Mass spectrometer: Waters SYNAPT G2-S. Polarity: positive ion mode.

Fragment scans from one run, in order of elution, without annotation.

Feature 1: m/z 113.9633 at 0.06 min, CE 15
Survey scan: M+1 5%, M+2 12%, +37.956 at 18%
55.314; 29
56.593; 24
57.299; 18
62.480; 17
75.237; 23
75.853; 24
80.090; 25
82.953; 33
92.370; 24
96.383; 19
99.516; 37
99.717; 34
101.024; 82
107.157; 100
110.555; 21
111.351; 40
111.392; 16

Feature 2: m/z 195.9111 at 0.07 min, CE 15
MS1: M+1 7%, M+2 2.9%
73.919; 17
108.963; 27
120.955; 100
122.947; 37
123.975; 54
126.901; 31
126.906; 18
132.906; 20
135.006; 32
137.965; 27
138.961; 92
143.044; 20
154.866; 24
165.999; 25
188.966; 24

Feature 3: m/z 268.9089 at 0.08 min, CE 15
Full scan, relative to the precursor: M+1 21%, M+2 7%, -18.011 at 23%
109.048; 55
124.126; 32
128.895; 36
132.903; 65
138.965; 87
140.912; 40
153.067; 43
153.808; 45
156.886; 20
164.923; 92
167.012; 52
169.200; 32
169.933; 21
171.874; 23
180.868; 39
181.876; 27
182.936; 23
187.923; 83
190.846; 69
192.869; 84
192.873; 33
193.868; 37
198.931; 43
202.856; 80
210.881; 24
210.924; 23
211.074; 27
212.831; 29
212.876; 100
212.908; 37
228.889; 31
228.924; 24
230.881; 59
230.953; 33
241.301; 48
265.170; 45

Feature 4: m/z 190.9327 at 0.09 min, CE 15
104.958; 21
105.961; 14
107.049; 12
114.920; 20
132.904; 46
134.898; 11
148.919; 16
150.914; 100
151.909; 13
173.931; 21

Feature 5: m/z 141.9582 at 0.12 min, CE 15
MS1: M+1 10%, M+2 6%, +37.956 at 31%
53.815; 59
57.550; 80
84.080; 100

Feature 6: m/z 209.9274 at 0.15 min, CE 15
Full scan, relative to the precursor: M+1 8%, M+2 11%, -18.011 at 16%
97.064; 16
101.942; 15
104.948; 7
104.960; 9
105.032; 9
106.956; 13
122.951; 33
122.970; 16
126.968; 9
132.904; 100
133.171; 7
133.906; 37
133.912; 25
134.892; 9
134.898; 10
138.961; 9
138.967; 22
140.954; 16
140.976; 8
142.975; 8
149.907; 85
150.914; 41
154.976; 12
158.968; 7
165.918; 10
167.072; 12
168.919; 19
168.923; 52
168.930; 36
170.988; 21
172.985; 10
176.851; 10
184.967; 7
190.825; 13
203.819; 7

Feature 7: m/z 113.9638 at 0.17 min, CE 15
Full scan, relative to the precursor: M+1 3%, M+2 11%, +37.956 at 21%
56.701; 61
60.803; 33
61.483; 43
61.911; 69
63.801; 31
70.763; 73
72.623; 35
73.517; 82
75.365; 39
79.355; 92
80.413; 62
83.605; 33
94.997; 33
95.566; 100
98.713; 42
106.615; 33
109.480; 86
112.027; 47
112.276; 67

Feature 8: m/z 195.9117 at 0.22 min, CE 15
60.985; 37
72.937; 23
109.980; 20
118.928; 23
120.950; 12
120.955; 81
132.962; 32
138.951; 34
138.965; 100
151.863; 21
155.843; 30
156.972; 37
173.074; 23

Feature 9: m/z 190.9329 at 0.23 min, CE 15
103.958; 49
129.071; 38
129.904; 28
132.904; 48
133.906; 52
135.045; 77
163.108; 23
168.922; 100

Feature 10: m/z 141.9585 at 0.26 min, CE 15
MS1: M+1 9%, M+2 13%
59.930; 71
61.927; 100
72.939; 79
100.957; 48
136.930; 47

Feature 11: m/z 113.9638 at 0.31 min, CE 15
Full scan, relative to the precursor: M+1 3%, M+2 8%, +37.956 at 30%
59.031; 92
85.122; 58
92.094; 92
103.970; 96
105.115; 100

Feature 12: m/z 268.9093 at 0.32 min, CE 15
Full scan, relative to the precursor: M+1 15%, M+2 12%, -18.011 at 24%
67.890; 21
91.053; 29
124.901; 19
132.904; 29
134.942; 24
136.062; 24
149.908; 13
153.912; 13
154.896; 21
155.859; 27
155.880; 24
166.933; 38
174.873; 36
182.933; 24
183.935; 15
185.873; 43
189.069; 19
189.864; 26
192.870; 20
197.909; 24
198.930; 14
202.854; 15
210.834; 17
210.846; 19
210.877; 50
214.828; 18
216.941; 34
218.062; 16
222.881; 14
227.813; 100
228.218; 14
228.892; 17
237.062; 24
246.900; 18
248.130; 42
253.956; 29

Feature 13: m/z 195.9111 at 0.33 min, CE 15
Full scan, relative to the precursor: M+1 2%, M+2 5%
64.999; 11
118.921; 100
120.953; 64
125.896; 12
138.937; 19
138.965; 68
139.071; 20
140.962; 48
154.900; 18
156.966; 20
156.974; 25
156.985; 16

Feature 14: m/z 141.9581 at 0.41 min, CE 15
75.911; 100
95.904; 64
97.968; 76
98.012; 51
98.960; 31
102.011; 31

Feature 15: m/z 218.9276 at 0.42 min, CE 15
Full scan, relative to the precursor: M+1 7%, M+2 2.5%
81.998; 55
92.050; 41
116.910; 86
117.931; 29
118.916; 17
118.920; 41
120.955; 25
124.913; 26
132.904; 48
133.911; 49
134.913; 25
136.932; 100
137.983; 65
142.134; 20
148.909; 29
178.916; 25
179.926; 26
181.022; 46
212.914; 20

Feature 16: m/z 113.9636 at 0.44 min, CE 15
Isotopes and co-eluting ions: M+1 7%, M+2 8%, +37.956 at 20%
58.937; 63
75.092; 76
94.076; 97
98.045; 100

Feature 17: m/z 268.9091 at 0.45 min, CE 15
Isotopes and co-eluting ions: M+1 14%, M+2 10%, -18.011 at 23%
112.896; 21
136.932; 37
150.909; 44
158.069; 37
162.903; 21
164.925; 100
166.928; 22
166.934; 34
166.976; 27
168.925; 59
175.828; 24
182.935; 59
184.861; 85
187.977; 44
191.208; 48
192.041; 37
192.871; 33
194.908; 37
194.930; 20
198.926; 21
200.938; 32
206.866; 40
208.900; 21
210.824; 51
210.896; 87
213.810; 28
214.828; 31
222.859; 68
230.879; 39
231.832; 29
265.283; 28

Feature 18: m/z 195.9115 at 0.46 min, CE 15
60.987; 20
72.938; 20
83.930; 22
116.933; 15
118.918; 22
120.954; 100
122.947; 12
124.895; 29
129.067; 29
136.932; 25
138.946; 34
139.951; 12
140.962; 28
170.075; 20
172.922; 16
172.988; 12

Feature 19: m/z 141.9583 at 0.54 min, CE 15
97.969; 67
100.957; 63
109.970; 100
120.024; 76

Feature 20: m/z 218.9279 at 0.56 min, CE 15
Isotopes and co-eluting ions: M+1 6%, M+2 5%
78.999; 19
99.019; 14
104.959; 12
104.970; 15
115.906; 11
116.922; 20
120.954; 100
122.956; 10
132.905; 24
133.911; 16
134.942; 14
135.907; 24
135.919; 12
136.933; 9
138.962; 41
139.961; 12
143.922; 11
144.069; 30
145.908; 24
145.916; 40
146.923; 13
147.919; 10
150.914; 35
150.967; 30
151.865; 24
151.921; 38
156.976; 25
162.897; 14
162.938; 9
163.965; 16
176.908; 13
176.932; 25
180.977; 18
192.880; 12
207.845; 18
216.082; 17

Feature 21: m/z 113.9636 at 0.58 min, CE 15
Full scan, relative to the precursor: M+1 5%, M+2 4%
65.010; 84
66.054; 71
101.942; 73
113.962; 70
113.966; 100

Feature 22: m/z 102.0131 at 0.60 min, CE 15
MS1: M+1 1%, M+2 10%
87.354; 100

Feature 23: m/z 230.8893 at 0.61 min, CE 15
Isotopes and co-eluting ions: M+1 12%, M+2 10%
72.937; 18
112.923; 8
116.944; 9
128.929; 5
130.931; 5
132.904; 100
133.143; 5
133.908; 16
134.892; 5
140.916; 7
145.898; 6
148.910; 11
149.027; 6
150.911; 18
150.916; 23
151.916; 14
152.905; 6
155.880; 13
156.890; 5
158.926; 12
158.933; 5
160.074; 7
165.868; 9
167.918; 6
167.932; 7
168.926; 30
170.916; 5
173.928; 13
173.934; 8
174.058; 7
174.856; 9
190.947; 9
193.893; 6
198.931; 5
203.823; 5
216.855; 7

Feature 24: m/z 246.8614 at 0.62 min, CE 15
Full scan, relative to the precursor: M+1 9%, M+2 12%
72.938; 24
112.896; 13
120.952; 31
128.899; 12
128.945; 14
130.909; 31
132.870; 15
133.915; 37
138.967; 25
139.923; 14
143.920; 24
144.907; 34
144.915; 41
146.916; 14
147.903; 23
149.907; 100
150.915; 74
156.888; 23
160.911; 15
160.964; 17
165.913; 15
168.918; 21
169.888; 21
169.907; 24
176.961; 23
179.914; 22
182.937; 15
187.908; 14
188.908; 59
190.831; 14
190.897; 17
190.931; 15
196.920; 22
198.932; 91
221.885; 21
231.852; 31

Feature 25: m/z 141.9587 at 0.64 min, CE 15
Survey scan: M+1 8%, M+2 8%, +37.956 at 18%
61.999; 41
69.081; 44
72.998; 22
73.892; 22
73.976; 28
79.107; 29
84.959; 56
93.931; 24
101.017; 45
105.877; 22
119.856; 46
125.967; 100
127.972; 38

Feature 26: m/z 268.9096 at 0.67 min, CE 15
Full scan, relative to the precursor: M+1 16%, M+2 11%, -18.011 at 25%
70.942; 10
72.938; 10
84.958; 9
112.896; 13
120.953; 100
122.953; 12
122.990; 13
126.878; 16
132.901; 14
132.906; 15
138.964; 10
139.862; 21
151.920; 9
156.884; 9
156.890; 34
186.949; 11
192.882; 22
194.837; 16
198.931; 35
201.931; 12
206.937; 25
208.860; 12
209.879; 14
210.875; 10
210.883; 69
212.835; 9
216.943; 35
217.960; 27
228.896; 54
248.815; 10
252.826; 22

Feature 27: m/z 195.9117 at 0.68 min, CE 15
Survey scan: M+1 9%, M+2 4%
72.935; 10
72.938; 23
94.942; 51
118.918; 32
120.953; 100
121.952; 25
122.950; 95
132.903; 15
136.931; 18
138.955; 24
138.963; 21
138.986; 19
140.962; 21
144.094; 50
148.904; 30
150.960; 22
151.862; 14
156.976; 53

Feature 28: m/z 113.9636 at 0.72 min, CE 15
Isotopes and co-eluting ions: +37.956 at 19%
50.948; 40
76.986; 37
91.884; 100
93.116; 32
103.996; 29

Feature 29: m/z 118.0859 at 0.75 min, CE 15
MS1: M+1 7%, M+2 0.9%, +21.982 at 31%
108.687; 33
118.083; 56
118.088; 100

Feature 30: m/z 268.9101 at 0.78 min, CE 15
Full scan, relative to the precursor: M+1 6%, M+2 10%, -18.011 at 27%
56.963; 20
61.087; 43
90.118; 30
103.876; 29
132.905; 37
141.875; 13
142.956; 18
148.906; 14
149.904; 22
150.911; 17
161.975; 15
162.913; 14
164.904; 15
164.926; 26
165.044; 51
174.902; 16
180.991; 19
182.870; 51
182.917; 37
182.928; 22
182.937; 100
183.130; 32
184.161; 20
185.004; 20
192.013; 35
193.934; 30
194.907; 19
209.901; 26
210.879; 31
211.236; 37
211.879; 20
213.910; 44
220.865; 23
227.879; 30
234.840; 18
257.858; 23
